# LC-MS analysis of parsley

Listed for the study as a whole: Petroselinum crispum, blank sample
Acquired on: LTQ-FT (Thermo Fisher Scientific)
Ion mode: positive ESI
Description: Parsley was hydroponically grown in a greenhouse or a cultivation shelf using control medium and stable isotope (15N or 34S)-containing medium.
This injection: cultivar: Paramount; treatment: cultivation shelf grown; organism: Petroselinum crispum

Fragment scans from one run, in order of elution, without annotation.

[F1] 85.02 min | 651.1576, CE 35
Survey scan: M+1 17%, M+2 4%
|M/Z|intensity|
|:---|:---|
|271.1020|999|
|433.1427|60|
|475.0535|32|
|519.1564|586|
|565.1054|86|
|632.5003|40|
|633.4424|34|

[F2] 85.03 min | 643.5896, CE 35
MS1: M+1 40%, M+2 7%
|M/Z|intensity|
|:---|:---|
|194.2006|79|
|304.3474|104|
|361.3629|103|
|402.4091|79|
|404.8460|111|
|417.4805|190|
|461.2318|214|
|489.3104|126|
|491.5407|79|
|492.4369|95|
|504.7133|150|
|511.4272|79|
|513.0579|139|
|545.2728|87|
|551.1589|137|
|565.3928|98|
|570.3685|79|
|597.4694|87|
|607.7759|111|
|608.5395|95|
|614.9164|111|
|625.3903|999|

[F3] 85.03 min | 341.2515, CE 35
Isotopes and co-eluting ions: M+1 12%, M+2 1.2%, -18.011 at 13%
|M/Z|intensity|
|:---|:---|
|135.1730|36|
|145.0871|47|
|162.9773|38|
|165.0886|36|
|203.1059|51|
|209.0673|60|
|221.1731|147|
|245.1972|37|
|263.2958|92|
|269.2324|35|
|287.2941|76|
|307.3317|119|
|325.3053|999|

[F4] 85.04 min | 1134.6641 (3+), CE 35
|M/Z|intensity|
|:---|:---|
|674.5888|160|
|808.3926|345|
|838.3728|183|
|907.9280|115|
|966.1155|432|
|987.4735|273|
|1003.9374|999|
|1009.5759|273|
|1069.6147|228|
|1076.6536|725|
|1097.7883|205|
|1440.4677|227|

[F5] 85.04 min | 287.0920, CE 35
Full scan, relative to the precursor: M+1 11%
|M/Z|intensity|
|:---|:---|
|200.9687|70|
|202.1093|99|
|203.0557|999|
|215.0947|31|
|268.2160|44|
|269.2446|49|

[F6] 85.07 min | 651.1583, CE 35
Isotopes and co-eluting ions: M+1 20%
|M/Z|intensity|
|:---|:---|
|271.1113|999|
|475.1710|34|
|519.2045|625|
|565.1409|75|
|632.5803|31|

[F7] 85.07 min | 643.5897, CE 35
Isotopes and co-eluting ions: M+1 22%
|M/Z|intensity|
|:---|:---|
|195.1570|118|
|242.9249|118|
|275.1665|131|
|399.6745|145|
|428.8173|196|
|449.1252|222|
|491.0311|157|
|515.4449|222|
|543.4211|144|
|547.5370|118|
|552.5506|260|
|556.4673|130|
|562.4732|146|
|581.4489|131|
|597.2701|637|
|599.4765|235|
|602.0196|157|
|607.4216|222|
|608.1799|157|
|611.3342|391|
|624.8124|249|
|625.4883|999|

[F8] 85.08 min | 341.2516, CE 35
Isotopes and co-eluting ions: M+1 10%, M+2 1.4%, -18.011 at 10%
|M/Z|intensity|
|:---|:---|
|123.1625|33|
|134.9802|40|
|144.9911|55|
|163.0829|94|
|165.0228|34|
|209.1264|37|
|221.0900|261|
|247.2242|48|
|263.2386|86|
|269.2400|47|
|287.2626|42|
|297.1825|35|
|325.3844|999|

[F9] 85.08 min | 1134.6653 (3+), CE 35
|M/Z|intensity|
|:---|:---|
|910.9136|839|
|1087.7026|988|
|1115.9783|841|
|1166.2200|838|
|1557.0106|999|
|1562.3828|987|

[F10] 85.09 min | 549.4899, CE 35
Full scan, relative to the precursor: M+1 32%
|M/Z|intensity|
|:---|:---|
|212.2668|91|
|255.2045|91|
|283.2878|66|
|301.1226|287|
|309.3240|81|
|313.0240|157|
|377.3268|81|
|404.4454|66|
|409.4382|121|
|414.1777|111|
|434.2735|76|
|458.1138|52|
|459.1655|61|
|463.1624|187|
|477.4542|91|
|489.4586|61|
|495.1053|122|
|500.3557|61|
|503.2993|137|
|531.3361|999|
|532.1993|96|
|539.5613|71|

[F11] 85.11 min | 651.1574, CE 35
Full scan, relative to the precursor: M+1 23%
|M/Z|intensity|
|:---|:---|
|271.0691|999|
|433.1227|52|
|519.2560|564|
|565.2025|38|
|632.7231|47|
|633.4174|38|

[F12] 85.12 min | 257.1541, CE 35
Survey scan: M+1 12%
|M/Z|intensity|
|:---|:---|
|91.0014|137|
|104.9167|314|
|116.9148|303|
|129.0392|291|
|131.0117|630|
|133.0044|151|
|140.9570|559|
|145.0746|469|
|147.0799|157|
|155.0499|444|
|156.8473|126|
|158.9497|501|
|161.0457|287|
|169.1065|673|
|171.9005|999|
|173.0545|558|
|183.1196|150|
|187.1118|463|
|201.1695|207|
|211.1722|167|
|229.1421|315|
|239.1753|407|

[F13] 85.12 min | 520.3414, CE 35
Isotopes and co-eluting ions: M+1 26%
|M/Z|intensity|
|:---|:---|
|184.0702|256|
|502.4117|999|
|510.9318|68|

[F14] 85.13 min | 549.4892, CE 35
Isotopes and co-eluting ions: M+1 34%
|M/Z|intensity|
|:---|:---|
|187.0396|80|
|204.8111|67|
|281.1567|85|
|301.0411|152|
|343.9586|94|
|359.2629|58|
|369.3334|98|
|379.0497|62|
|390.3748|63|
|421.3094|58|
|429.7725|76|
|431.2078|58|
|448.9879|103|
|487.3820|120|
|491.3709|85|
|502.6837|147|
|505.3875|62|
|510.1597|58|
|513.8711|94|
|517.1423|116|
|530.6400|218|
|531.4948|999|

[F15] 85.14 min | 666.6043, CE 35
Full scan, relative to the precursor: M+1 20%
|M/Z|intensity|
|:---|:---|
|203.2432|219|
|203.9893|126|
|223.0675|127|
|231.1443|151|
|273.7692|176|
|329.4100|138|
|335.2934|188|
|405.2955|125|
|411.1378|139|
|428.4844|188|
|435.9597|275|
|439.3657|151|
|449.4498|126|
|535.1049|138|
|549.3643|152|
|556.3312|188|
|581.8635|151|
|613.6793|213|
|620.2969|263|
|631.3610|226|
|648.2841|999|
|648.9026|136|

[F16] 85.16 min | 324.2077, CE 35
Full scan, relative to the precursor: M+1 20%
|M/Z|intensity|
|:---|:---|
|212.0387|30|
|268.1221|999|

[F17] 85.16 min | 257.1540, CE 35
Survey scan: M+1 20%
|M/Z|intensity|
|:---|:---|
|90.9783|156|
|104.8565|425|
|117.0139|291|
|129.0256|208|
|130.9551|640|
|132.9577|181|
|141.0036|584|
|143.1559|141|
|144.9397|549|
|147.0247|125|
|154.9389|469|
|157.0403|131|
|159.0826|538|
|161.0609|294|
|169.0795|608|
|172.0645|999|
|173.0616|522|
|183.1384|287|
|187.1337|406|
|201.1455|154|
|229.1187|308|
|239.2471|456|

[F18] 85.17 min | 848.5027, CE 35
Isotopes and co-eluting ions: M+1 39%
|M/Z|intensity|
|:---|:---|
|489.5081|782|
|507.7471|166|
|519.5365|104|
|549.5332|114|
|569.5064|156|
|588.7676|104|
|603.4877|135|
|608.4792|330|
|622.7234|999|
|623.6045|125|
|633.3839|290|
|651.2249|125|
|653.2355|176|
|676.9042|259|
|732.7038|125|
|740.4144|176|
|742.5937|125|
|782.5434|145|
|811.8790|145|
|815.3740|207|
|817.5581|125|
|829.6566|496|

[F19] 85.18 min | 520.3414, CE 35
|M/Z|intensity|
|:---|:---|
|184.1341|359|
|272.1937|44|
|305.0958|32|
|381.3553|55|
|428.8312|81|
|488.4869|34|
|501.8319|165|
|502.4422|999|
|511.9388|31|

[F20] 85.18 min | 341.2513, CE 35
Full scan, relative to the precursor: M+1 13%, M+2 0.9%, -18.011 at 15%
|M/Z|intensity|
|:---|:---|
|109.0444|51|
|121.0919|33|
|135.0126|61|
|145.0458|74|
|151.0846|33|
|163.1295|86|
|165.0771|33|
|175.0903|45|
|203.2330|43|
|209.2425|93|
|221.1080|307|
|227.1273|31|
|251.1618|38|
|263.1608|111|
|269.2632|43|
|279.2811|33|
|287.2922|95|
|307.2697|113|
|315.3912|68|
|325.3806|999|

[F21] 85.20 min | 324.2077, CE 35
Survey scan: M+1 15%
|M/Z|intensity|
|:---|:---|
|212.1216|34|
|268.1279|999|

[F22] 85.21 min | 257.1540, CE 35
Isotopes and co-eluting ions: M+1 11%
|M/Z|intensity|
|:---|:---|
|90.9419|155|
|104.9626|328|
|116.9535|376|
|129.0079|276|
|131.0686|568|
|133.0320|139|
|140.9813|682|
|143.0311|179|
|144.9868|568|
|146.9675|126|
|155.0039|471|
|159.0478|547|
|161.1008|259|
|168.9607|919|
|171.2225|182|
|171.9956|999|
|173.0333|711|
|183.1206|315|
|187.0950|502|
|201.1670|147|
|229.1859|291|
|239.1410|438|

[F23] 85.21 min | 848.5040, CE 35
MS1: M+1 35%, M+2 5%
|M/Z|intensity|
|:---|:---|
|489.8859|158|
|507.6674|173|
|539.3378|225|
|567.2639|294|
|604.1915|174|
|615.1329|293|
|622.6433|999|
|628.7556|225|
|630.5997|156|
|633.4316|775|
|697.0914|156|
|718.4828|366|
|755.9881|193|
|773.9207|208|
|775.8222|225|
|776.7186|173|
|787.5529|173|
|799.1702|281|
|804.5550|208|
|825.0928|315|
|830.0302|709|
|830.7029|618|

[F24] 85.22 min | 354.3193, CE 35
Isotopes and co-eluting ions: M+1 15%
|M/Z|intensity|
|:---|:---|
|295.2931|74|
|313.2733|999|
|331.1805|461|
|336.3001|132|

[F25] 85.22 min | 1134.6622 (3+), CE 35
|M/Z|intensity|
|:---|:---|
|923.2029|161|
|958.7704|537|
|985.0028|246|
|994.5809|384|
|1042.5513|189|
|1050.7501|454|
|1051.5026|420|
|1069.7391|210|
|1181.1537|650|
|1189.3662|189|
|1209.4447|427|
|1210.1976|445|
|1283.5732|555|
|1302.4265|377|
|1364.7439|503|
|1408.7389|260|
|1416.9558|168|
|1458.6901|999|
|1459.5039|238|
|1515.4442|314|
|1556.8956|175|
|1671.9861|225|

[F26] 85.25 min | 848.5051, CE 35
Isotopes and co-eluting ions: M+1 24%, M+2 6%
|M/Z|intensity|
|:---|:---|
|259.1024|120|
|379.2366|153|
|489.3647|999|
|497.1754|340|
|507.5339|153|
|622.2626|499|
|633.4072|966|
|634.0709|159|
|635.6766|289|
|664.3566|171|
|685.6719|221|
|705.5185|136|
|723.3420|238|
|743.5262|393|
|788.2477|187|
|804.4153|138|
|813.2497|374|
|815.4671|222|
|816.1993|136|
|824.7939|272|
|830.2591|340|
|831.7529|307|

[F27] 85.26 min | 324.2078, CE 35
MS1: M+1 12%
|M/Z|intensity|
|:---|:---|
|212.0672|36|
|268.1144|999|

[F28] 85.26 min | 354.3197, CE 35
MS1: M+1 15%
|M/Z|intensity|
|:---|:---|
|295.3009|66|
|313.2323|999|
|331.1238|548|
|336.2230|119|

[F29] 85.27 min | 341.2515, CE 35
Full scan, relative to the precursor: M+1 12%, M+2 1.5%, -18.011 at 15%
|M/Z|intensity|
|:---|:---|
|135.0384|67|
|137.1109|34|
|145.0561|57|
|147.0725|32|
|150.8837|86|
|161.1249|39|
|163.0622|55|
|165.0040|32|
|191.1438|40|
|203.2064|38|
|209.2003|47|
|221.1302|308|
|243.1971|32|
|245.1008|47|
|251.1158|35|
|263.1936|138|
|287.1451|130|
|307.2940|93|
|314.3557|189|
|315.3391|52|
|324.3279|376|
|325.3151|999|

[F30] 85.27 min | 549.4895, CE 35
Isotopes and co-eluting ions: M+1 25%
|M/Z|intensity|
|:---|:---|
|195.1468|94|
|237.2665|137|
|265.1538|144|
|298.7432|130|
|301.1176|591|
|305.3734|80|
|339.3477|96|
|349.2642|81|
|365.1087|87|
|367.3208|87|
|395.1781|95|
|433.8107|126|
|436.4097|94|
|463.2152|144|
|469.5332|139|
|491.3968|98|
|495.6744|181|
|501.1105|94|
|505.1897|87|
|514.0187|130|
|531.0800|999|
|531.6925|510|

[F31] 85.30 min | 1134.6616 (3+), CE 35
|M/Z|intensity|
|:---|:---|
|740.1207|221|
|851.2426|241|
|1044.6252|321|
|1050.6256|999|
|1057.0267|181|
|1088.4227|181|
|1302.4030|161|
|1373.4312|343|
|1461.8627|201|

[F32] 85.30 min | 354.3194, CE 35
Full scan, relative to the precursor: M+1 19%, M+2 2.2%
|M/Z|intensity|
|:---|:---|
|295.2151|60|
|313.2158|999|
|331.1248|499|

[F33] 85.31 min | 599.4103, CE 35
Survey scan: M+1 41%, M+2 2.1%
|M/Z|intensity|
|:---|:---|
|207.2198|38|
|221.1089|302|
|249.2709|35|
|275.1977|90|
|287.1246|38|
|335.3174|35|
|351.2401|54|
|365.2466|40|
|373.2950|64|
|391.4027|66|
|405.3848|43|
|411.2817|33|
|415.4428|48|
|423.4879|64|
|449.7137|34|
|507.4512|560|
|517.2498|52|
|541.2144|126|
|545.6577|36|
|569.4783|35|
|576.4076|66|
|581.4575|999|

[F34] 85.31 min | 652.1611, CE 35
|M/Z|intensity|
|:---|:---|
|271.0753|999|
|272.0880|249|
|433.0576|52|
|433.9319|50|
|475.1879|45|
|519.2288|569|
|520.1306|305|
|565.2808|65|
|566.1727|33|
|633.4409|142|
|634.4296|42|

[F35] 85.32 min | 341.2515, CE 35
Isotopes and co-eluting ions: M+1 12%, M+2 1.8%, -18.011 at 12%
|M/Z|intensity|
|:---|:---|
|109.0434|49|
|134.9837|76|
|145.0432|93|
|151.0435|31|
|159.1411|33|
|163.0815|93|
|165.1051|57|
|203.1271|54|
|207.0924|34|
|209.1527|74|
|221.1414|330|
|263.2265|153|
|269.2226|48|
|283.2740|45|
|287.3008|95|
|297.3154|35|
|307.2874|94|
|324.3183|438|
|325.2674|999|

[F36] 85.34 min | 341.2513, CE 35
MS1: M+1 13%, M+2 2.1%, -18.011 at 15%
|M/Z|intensity|
|:---|:---|
|121.0654|48|
|135.0990|66|
|149.1466|48|
|231.1966|33|
|247.3077|119|
|305.2490|45|
|323.3839|999|

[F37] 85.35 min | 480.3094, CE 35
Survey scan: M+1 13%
|M/Z|intensity|
|:---|:---|
|290.2248|31|
|339.3555|659|
|419.2080|121|
|462.2229|999|

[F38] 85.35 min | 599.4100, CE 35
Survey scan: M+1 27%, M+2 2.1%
|M/Z|intensity|
|:---|:---|
|209.1950|44|
|221.1156|330|
|265.1482|45|
|275.2083|53|
|312.0146|57|
|313.1955|41|
|341.3685|67|
|349.2162|57|
|365.2396|58|
|371.3923|53|
|373.3720|41|
|391.4554|67|
|397.3968|46|
|451.4286|38|
|495.6791|76|
|507.4213|696|
|515.4376|58|
|525.6394|70|
|539.3702|44|
|563.8248|96|
|581.4868|999|
|589.8727|41|

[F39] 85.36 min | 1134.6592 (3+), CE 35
|M/Z|intensity|
|:---|:---|
|487.1393|256|
|658.2201|223|
|816.1012|283|
|820.2686|432|
|866.8708|223|
|958.6370|789|
|959.5248|327|
|994.1173|977|
|994.9240|445|
|1050.6697|638|
|1051.3833|385|
|1126.2556|283|
|1209.4093|670|
|1282.8210|639|
|1302.3705|817|
|1364.3571|999|
|1407.9022|223|
|1415.1190|489|
|1441.2048|283|
|1443.2213|223|
|1458.1794|893|
|1486.6349|326|

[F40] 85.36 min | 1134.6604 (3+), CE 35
|M/Z|intensity|
|:---|:---|
|320.2668|417|
|427.2557|277|
|588.2267|277|
|679.7704|294|
|1003.0443|224|
|1092.4154|312|
|1282.7253|999|
|1416.0236|259|
|1570.7042|155|

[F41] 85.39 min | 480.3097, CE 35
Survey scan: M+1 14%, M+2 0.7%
|M/Z|intensity|
|:---|:---|
|462.3306|999|

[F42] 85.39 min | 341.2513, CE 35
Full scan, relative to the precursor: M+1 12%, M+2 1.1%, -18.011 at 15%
|M/Z|intensity|
|:---|:---|
|120.9599|41|
|135.0514|69|
|231.1832|57|
|247.2016|80|
|323.2304|999|

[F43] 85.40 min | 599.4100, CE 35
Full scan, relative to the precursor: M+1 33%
|M/Z|intensity|
|:---|:---|
|221.2057|298|
|242.9457|31|
|255.2677|31|
|275.2171|85|
|281.2141|41|
|315.1220|31|
|325.3021|34|
|347.3224|44|
|365.2963|50|
|387.4301|42|
|391.3636|71|
|411.3832|62|
|413.4207|48|
|427.0614|118|
|441.2745|116|
|448.9111|42|
|507.5253|625|
|525.2943|57|
|539.7045|45|
|558.0210|49|
|563.4837|94|
|581.4727|999|

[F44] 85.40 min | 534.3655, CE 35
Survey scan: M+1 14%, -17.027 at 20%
|M/Z|intensity|
|:---|:---|
|179.1504|101|
|274.1415|247|
|393.2785|184|
|430.3489|92|
|439.1971|83|
|444.2458|130|
|451.7820|119|
|463.8887|83|
|471.3723|138|
|473.5507|285|
|474.5271|92|
|476.7380|159|
|487.0880|138|
|506.8132|92|
|516.4428|999|
|524.8760|275|

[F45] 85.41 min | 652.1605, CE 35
|M/Z|intensity|
|:---|:---|
|271.1449|999|
|272.1144|179|
|433.0349|40|
|434.2099|33|
|519.1226|479|
|520.2338|216|
|566.2106|42|
|633.4698|96|
|634.4202|68|

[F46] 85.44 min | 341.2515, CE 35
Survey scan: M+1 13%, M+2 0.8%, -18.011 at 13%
|M/Z|intensity|
|:---|:---|
|108.9654|35|
|121.0542|55|
|135.0384|83|
|231.1518|46|
|245.2534|35|
|247.2607|61|
|305.2707|44|
|323.3513|999|

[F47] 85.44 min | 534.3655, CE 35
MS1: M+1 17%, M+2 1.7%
|M/Z|intensity|
|:---|:---|
|198.2195|180|
|232.8267|180|
|318.9977|164|
|335.3570|150|
|407.4492|270|
|424.1484|272|
|426.9694|194|
|442.2508|643|
|463.7511|330|
|466.7059|239|
|470.0505|149|
|473.4201|285|
|488.0068|240|
|489.3373|210|
|491.4966|240|
|495.2958|254|
|499.7604|225|
|506.3150|165|
|515.6257|164|
|516.7390|999|
|517.4059|448|
|520.5289|225|

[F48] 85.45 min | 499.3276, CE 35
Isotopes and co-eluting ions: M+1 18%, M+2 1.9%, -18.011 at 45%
|M/Z|intensity|
|:---|:---|
|202.8353|35|
|245.2852|148|
|246.9214|57|
|263.1786|74|
|281.0281|31|
|287.3216|59|
|288.9980|50|
|291.2111|52|
|301.8348|61|
|305.3308|96|
|328.9020|35|
|337.3883|999|
|353.3029|216|
|359.3849|33|
|371.4001|281|
|377.3979|114|
|389.3767|102|
|407.4141|111|
|445.4590|411|
|463.4383|144|
|481.3534|727|
|485.3813|50|

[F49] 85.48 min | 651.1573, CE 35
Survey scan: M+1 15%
|M/Z|intensity|
|:---|:---|
|271.0336|999|
|433.2198|47|
|475.1243|45|
|519.2103|626|
|565.2009|70|

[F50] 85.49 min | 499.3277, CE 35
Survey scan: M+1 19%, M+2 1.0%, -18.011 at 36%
|M/Z|intensity|
|:---|:---|
|144.9921|33|
|171.1380|41|
|177.0457|69|
|183.0435|56|
|239.1581|62|
|245.1966|46|
|263.2750|170|
|305.3375|50|
|337.3628|999|
|351.3194|66|
|365.3172|63|
|371.3481|177|
|381.4115|33|
|389.4140|127|
|395.4397|35|
|424.9504|33|
|427.4891|101|
|445.4085|425|
|453.0820|79|
|463.4471|400|
|481.3385|547|

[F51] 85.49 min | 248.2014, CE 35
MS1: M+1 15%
|M/Z|intensity|
|:---|:---|
|104.9133|488|
|121.9082|999|

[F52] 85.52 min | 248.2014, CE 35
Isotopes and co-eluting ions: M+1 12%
|M/Z|intensity|
|:---|:---|
|104.9097|466|
|121.9111|999|

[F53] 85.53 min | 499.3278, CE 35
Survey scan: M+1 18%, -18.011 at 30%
|M/Z|intensity|
|:---|:---|
|144.9957|43|
|175.1415|36|
|183.0972|48|
|245.2137|113|
|263.1817|205|
|303.2335|69|
|305.2528|70|
|323.3491|44|
|329.3260|40|
|335.3495|92|
|337.3728|999|
|343.3860|44|
|353.2403|177|
|371.3625|234|
|389.1864|42|
|407.3812|168|
|415.4621|47|
|421.3381|39|
|427.3857|141|
|445.4004|567|
|463.4622|301|
|481.2729|582|

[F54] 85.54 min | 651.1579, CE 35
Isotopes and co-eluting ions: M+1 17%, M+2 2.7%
|M/Z|intensity|
|:---|:---|
|271.1461|999|
|433.3031|61|
|519.2109|753|
|565.1861|48|
|633.3942|40|

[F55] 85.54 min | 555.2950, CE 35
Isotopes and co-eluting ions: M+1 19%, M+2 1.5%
|M/Z|intensity|
|:---|:---|
|194.9193|114|
|275.1255|103|
|354.2875|181|
|366.4481|129|
|372.4247|171|
|389.3514|112|
|393.3031|129|
|404.8718|206|
|418.2893|112|
|451.0995|240|
|453.0626|120|
|454.2380|112|
|479.2020|138|
|481.5140|224|
|490.3787|103|
|491.5637|360|
|509.2730|352|
|511.1616|177|
|524.2816|146|
|526.9332|112|
|536.8809|999|
|537.5872|785|

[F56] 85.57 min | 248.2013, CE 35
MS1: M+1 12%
|M/Z|intensity|
|:---|:---|
|104.9444|476|
|121.9437|999|

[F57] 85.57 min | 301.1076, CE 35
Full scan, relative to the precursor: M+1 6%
|M/Z|intensity|
|:---|:---|
|232.9992|999|

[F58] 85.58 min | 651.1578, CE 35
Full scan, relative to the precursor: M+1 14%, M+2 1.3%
|M/Z|intensity|
|:---|:---|
|271.0551|999|
|432.9862|60|
|519.1870|665|
|565.1086|76|
|632.4879|36|
|633.4994|49|

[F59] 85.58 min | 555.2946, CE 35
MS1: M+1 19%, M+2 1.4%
|M/Z|intensity|
|:---|:---|
|255.2044|107|
|275.2469|102|
|354.3849|92|
|357.2436|138|
|364.1851|117|
|370.3300|108|
|379.3124|208|
|382.3043|86|
|387.1970|123|
|389.4672|323|
|407.4423|100|
|431.1139|92|
|435.4859|92|
|473.0737|115|
|476.7805|138|
|482.1821|169|
|506.4499|92|
|507.1285|123|
|519.2230|254|
|522.0366|192|
|536.5704|324|
|537.4619|999|

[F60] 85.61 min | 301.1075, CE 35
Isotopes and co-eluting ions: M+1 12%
|M/Z|intensity|
|:---|:---|
|233.0423|999|

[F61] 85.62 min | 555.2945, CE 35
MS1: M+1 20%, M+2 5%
|M/Z|intensity|
|:---|:---|
|173.1321|109|
|218.7471|134|
|287.9971|109|
|345.0616|154|
|354.3674|109|
|357.2856|151|
|371.2846|101|
|400.3519|109|
|425.2245|125|
|430.3528|167|
|439.2869|125|
|472.3480|100|
|487.8341|92|
|508.0835|168|
|509.6009|151|
|516.4686|134|
|521.4178|119|
|533.6848|209|
|535.1673|109|
|536.4850|608|
|537.5276|999|
|546.1185|117|

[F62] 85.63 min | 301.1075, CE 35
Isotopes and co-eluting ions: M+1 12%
|M/Z|intensity|
|:---|:---|
|233.0760|523|
|234.0435|999|

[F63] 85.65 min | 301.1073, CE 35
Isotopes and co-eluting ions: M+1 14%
|M/Z|intensity|
|:---|:---|
|233.0306|999|
